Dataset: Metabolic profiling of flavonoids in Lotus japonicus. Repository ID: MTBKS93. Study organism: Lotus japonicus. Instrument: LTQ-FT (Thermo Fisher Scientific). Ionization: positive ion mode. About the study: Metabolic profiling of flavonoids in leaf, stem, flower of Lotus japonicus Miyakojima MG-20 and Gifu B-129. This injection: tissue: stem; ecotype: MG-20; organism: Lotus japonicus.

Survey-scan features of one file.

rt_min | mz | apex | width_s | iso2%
43.61 | 981.5026 | 1.6e4 | 15 | -
43.61 | 1356.1940 | 1.1e4 | 11 | -
43.61 | 1093.5000 | 1.1e4 | 8 | -
43.61 | 229.6120 | 9.5e3 | 8 | -
43.61 | 1099.5303 | 8.6e3 | 8 | -
43.63 | 481.2045 | 2.1e4 | 10 | -
43.63 | 479.7614 | 2.1e4 | 11 | -
43.63 | 1113.5023 | 1.9e4 | 14 | 22
43.63 | 556.7733 | 1.2e4 | 14 | -
43.64 | 586.2738 | 1.5e4 | 17 | -
43.64 | 1191.4856 | 1.0e4 | 17 | -
43.64 | 817.9883 | 9.7e3 | 26 | -
43.64 | 1114.0459 | 9.1e3 | 15 | -
43.64 | 597.7553 | 7.8e3 | 14 | -
43.66 | 272.8923 | 2.3e4 | 8 | -
43.66 | 308.0006 | 2.2e4 | 21 | -
43.66 | 712.3224 | 2.1e4 | 15 | -
43.66 | 818.9816 | 1.7e4 | 31 | -
43.66 | 272.8954 | 8.2e3 | 9 | -
43.66 | 982.3546 | 7.3e3 | 18 | -
43.69 | 249.2058 | 2.3e4 | 6 | -
43.71 | 679.2973 | 2.9e4 | 10 | -
43.71 | 447.2225 | 2.9e4 | 10 | -
43.71 | 519.1523 | 1.2e4 | 8 | -
43.71 | 285.1694 | 1.1e4 | 8 | -
43.71 | 531.1421 | 9.1e3 | 8 | -
43.72 | 527.1463 | 2.2e4 | 9 | 51
43.72 | 465.2331 | 1.6e4 | 9 | -
43.74 | 1423.6367 | 3.0e4 | 14 | 30
43.76 | 1205.5571 | 1.0e4 | 8 | -
43.76 | 285.1695 | 7.9e3 | 4 | -
43.77 | 1143.5540 | 9.4e3 | 9 | -
43.79 | 1135.5075 | 2.7e4 | 9 | 20
43.79 | 567.7771 | 2.0e4 | 9 | -
43.79 | 827.4422 | 8.8e3 | 10 | -
43.79 | 567.7680 | 8.4e3 | 8 | -
43.81 | 1157.5334 | 2.3e4 | 10 | 23
43.82 | 249.2058 | 2.1e4 | 12 | -
43.84 | 271.1878 | 2.8e4 | 12 | -
43.85 | 841.2546 | 8.3e3 | 11 | -
